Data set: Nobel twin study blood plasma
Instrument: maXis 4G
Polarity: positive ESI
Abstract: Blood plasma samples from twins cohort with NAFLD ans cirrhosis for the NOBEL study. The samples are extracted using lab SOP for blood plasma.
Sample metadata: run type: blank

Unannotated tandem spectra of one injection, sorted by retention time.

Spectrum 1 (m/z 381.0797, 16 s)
LARGE: [381.078	362.750	324.221	203.050	197.071	191.935	187.838	165.094	129.102	97.027]

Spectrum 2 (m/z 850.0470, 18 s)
LARGE: [808.997	808.005]
SMALL: [850.039	675.974	543.956	471.963	365.106	319.941	248.917	227.930]

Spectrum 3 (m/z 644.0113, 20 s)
LARGE: [644.013]
SMALL: [540.994	518.820	466.909	433.348	392.455	274.844	253.882	242.980	83.020]

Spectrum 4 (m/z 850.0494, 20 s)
LARGE: [808.000]
SMALL: [810.035	808.997	693.983	675.991	458.138	452.944	319.933	225.925	175.985]

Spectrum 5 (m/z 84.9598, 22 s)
LARGE: [84.961]
SMALL: [85.061	85.048	84.083]

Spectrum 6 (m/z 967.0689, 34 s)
LARGE: [923.009	922.019	899.607	823.965	657.983	563.961	389.991	245.941	202.921	171.064]

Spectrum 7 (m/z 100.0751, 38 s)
LARGE: [100.076]
SMALL: [88.023]

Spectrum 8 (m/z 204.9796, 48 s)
LARGE: [183.016	181.036	163.002	161.092	150.951	145.017	143.972	135.941	118.944	84.960]

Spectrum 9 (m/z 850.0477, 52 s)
LARGE: [807.999]
SMALL: [836.871	693.997	563.991	561.950	320.921	299.931	284.930	228.919	226.920]

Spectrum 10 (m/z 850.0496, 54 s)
LARGE: [850.045	810.008	809.009	807.996	675.985	326.028	299.928]
SMALL: [297.930	246.923	175.988]

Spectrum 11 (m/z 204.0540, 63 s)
LARGE: [159.969	84.959]
SMALL: [181.042	163.027	163.002	146.959	145.081	142.957	131.973	75.953]

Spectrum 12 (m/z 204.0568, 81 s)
LARGE: [181.039	159.971	158.009	145.932	144.981	136.951	129.132	125.985	118.941	84.960]

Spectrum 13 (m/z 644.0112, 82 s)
LARGE: [644.011]
SMALL: [544.859	533.538	401.365	391.140	378.910	331.214	237.079	225.260	166.982]

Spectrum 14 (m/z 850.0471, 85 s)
LARGE: [850.046	808.999	808.006	247.933	245.932]
SMALL: [635.966	563.976	558.729	496.964	347.076]

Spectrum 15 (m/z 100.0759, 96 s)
LARGE: [100.076	97.027]

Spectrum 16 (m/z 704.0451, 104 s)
LARGE: [645.022	644.008]
SMALL: [646.012	600.411	554.428	541.572	522.836	371.997	312.910	198.950]

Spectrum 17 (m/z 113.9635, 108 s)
LARGE: [113.964]
SMALL: [99.005	97.024	86.010]

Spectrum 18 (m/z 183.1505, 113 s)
LARGE: [159.970	141.959	131.973	113.963	97.969	84.962]
SMALL: [161.964	133.947	128.989	100.948]

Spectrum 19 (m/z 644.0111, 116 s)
LARGE: [644.015	530.923	441.761]
SMALL: [558.096	553.955	539.856	536.827	499.972	447.048	349.015]

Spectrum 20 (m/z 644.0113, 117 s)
LARGE: [644.008	568.039	520.181	477.975	466.029	298.026	167.867]
SMALL: [486.507	462.905	396.988]

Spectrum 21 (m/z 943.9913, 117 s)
LARGE: [943.988	631.550	589.868]
SMALL: [705.961	695.443	593.988	492.092	297.036	279.233	81.036]

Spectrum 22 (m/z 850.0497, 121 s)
LARGE: [850.041	808.002	639.822]
SMALL: [809.042	807.916	692.768	675.982	349.888	319.935	82.950]

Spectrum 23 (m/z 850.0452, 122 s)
LARGE: [809.012	808.003	675.988	543.952	248.914]
SMALL: [754.545	474.860	329.987	185.945	127.164]

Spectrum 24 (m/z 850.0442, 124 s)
LARGE: [850.056	809.010	808.000]
SMALL: [807.923	676.930	484.841	462.071	321.384	271.928	240.138]

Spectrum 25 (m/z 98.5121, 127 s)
LARGE: [87.005]
SMALL: [96.008	95.007	78.000]

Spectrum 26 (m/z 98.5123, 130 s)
LARGE: [96.010	88.025	87.004]
SMALL: [86.006	77.998	77.004]

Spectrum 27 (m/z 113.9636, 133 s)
LARGE: [113.964	111.968]
SMALL: [86.072]

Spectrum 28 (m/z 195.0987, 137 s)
LARGE: [186.939	170.979	162.007	154.944	149.009	135.044	134.014	113.943	113.061	102.970]

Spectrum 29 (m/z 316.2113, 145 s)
LARGE: [316.214	239.222	230.909	216.120	171.099]
SMALL: [257.047	205.085	180.086	177.030	159.066]

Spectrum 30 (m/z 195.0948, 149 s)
LARGE: [154.027	152.975	140.046	138.067	135.044	120.090	99.086	94.030	93.068	89.065]

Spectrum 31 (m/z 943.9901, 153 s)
LARGE: [753.670	743.878	614.917	590.795	516.808	270.919	270.810	209.072	172.098	83.023]

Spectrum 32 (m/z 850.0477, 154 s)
LARGE: [850.041	809.010	808.006	679.898	83.023]
SMALL: [658.908	460.822	328.964	312.187	245.927]

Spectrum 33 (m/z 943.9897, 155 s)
LARGE: [943.998	808.766	771.002	720.761	718.796	709.338	681.582	447.867	260.899	250.946]

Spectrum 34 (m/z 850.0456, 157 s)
LARGE: [809.005	808.012	680.400	318.926	139.990]
SMALL: [807.847	805.056	690.913	490.465	302.935]

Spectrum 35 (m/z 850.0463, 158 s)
LARGE: [808.960	807.996]
SMALL: [809.006	679.961	675.982	448.939	436.128	399.923	391.941	83.024]

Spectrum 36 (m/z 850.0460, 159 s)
LARGE: [850.048	808.993	807.999]
SMALL: [676.205	586.833	319.932	297.928	289.936	175.987	83.022]

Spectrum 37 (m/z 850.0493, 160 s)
LARGE: [809.008	807.996	693.990	678.919	675.983]
SMALL: [515.359	500.918	316.006	220.981	83.025]

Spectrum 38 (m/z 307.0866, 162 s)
LARGE: [305.250	267.100	267.041	255.061	247.170	241.111	203.987	174.036	173.087	80.948]

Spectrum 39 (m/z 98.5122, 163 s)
LARGE: [96.010	88.022	87.006]
SMALL: [90.948	88.914	87.094]

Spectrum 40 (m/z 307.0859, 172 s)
LARGE: [305.171	254.040	244.044	241.119	220.012	187.064	186.102	123.076	118.089	84.079]

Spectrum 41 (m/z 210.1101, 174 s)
LARGE: [210.108]
SMALL: [197.083	195.045	193.086	191.107	177.032	156.964	150.937	99.003	98.939]

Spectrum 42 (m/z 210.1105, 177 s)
LARGE: [210.112]
SMALL: [196.988	191.068	177.005	168.076	155.874	151.098	150.935	132.925	111.068]

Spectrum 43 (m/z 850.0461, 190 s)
LARGE: [850.054	809.010	808.003	563.963	496.994	445.010	347.951	227.921]
SMALL: [746.646	606.880]

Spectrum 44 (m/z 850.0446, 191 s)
LARGE: [808.988	807.997	590.847	411.952	245.937	212.909]
SMALL: [696.514	445.165	362.992	83.023]

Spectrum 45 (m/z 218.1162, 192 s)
LARGE: [218.117	200.986	182.976	173.073	166.985	157.027	112.993]
SMALL: [196.924	136.992	125.003]

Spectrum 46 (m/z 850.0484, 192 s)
LARGE: [850.051	808.000]
SMALL: [676.017	575.780	564.011	481.803	413.945	257.939	215.970	210.988]

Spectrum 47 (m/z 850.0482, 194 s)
LARGE: [809.002	808.004	675.979]
SMALL: [850.060	807.942	750.739	359.940	335.082	83.000	80.948]

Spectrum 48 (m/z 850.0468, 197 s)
LARGE: [850.057	809.005	808.004	675.976	411.950	371.867	199.082]
SMALL: [645.825	301.722	245.931]

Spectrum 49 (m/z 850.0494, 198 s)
LARGE: [809.012	808.008	675.985]
SMALL: [828.985	671.780	647.901	523.960	299.927	246.918	206.929]

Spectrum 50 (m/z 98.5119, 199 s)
LARGE: [96.008	87.004	78.998]
SMALL: [87.901	77.998]

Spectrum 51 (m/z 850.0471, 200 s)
LARGE: [850.037	809.006	807.995	543.973]
SMALL: [713.762	501.006	339.937	306.816	164.962	86.096]

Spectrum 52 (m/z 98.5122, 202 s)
LARGE: [96.011	87.005]

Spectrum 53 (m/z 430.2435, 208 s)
LARGE: [430.246	217.132	216.124	123.118]
SMALL: [370.074	322.996	244.902	160.069	159.069	115.041]

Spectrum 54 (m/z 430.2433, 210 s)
LARGE: [430.246	351.151	216.124]
SMALL: [395.004	299.972	282.088	269.167	259.043	228.121	197.006]

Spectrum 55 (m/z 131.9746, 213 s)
LARGE: [117.043	113.962	88.009	86.097	85.085]
SMALL: [131.978	119.994	113.066	97.937	97.010]

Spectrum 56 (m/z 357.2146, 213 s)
LARGE: [357.215	250.156	216.127	143.095	123.118]
SMALL: [242.155	202.108	115.041	102.096	81.070]

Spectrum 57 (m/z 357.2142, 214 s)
LARGE: [357.218	284.045	250.156	123.115]
SMALL: [355.136	316.075	311.992	275.030	202.057	104.103]

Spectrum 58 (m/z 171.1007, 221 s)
LARGE: [171.098	119.036	79.055]
SMALL: [165.007	153.006	152.001	150.010	143.999	88.950	84.960]

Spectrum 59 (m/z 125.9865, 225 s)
LARGE: [102.969	84.959]
SMALL: [112.963]

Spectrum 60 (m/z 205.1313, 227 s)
LARGE: [205.134	178.125]
SMALL: [179.125	163.975	145.102	145.064	144.990	122.070	116.983	84.959]
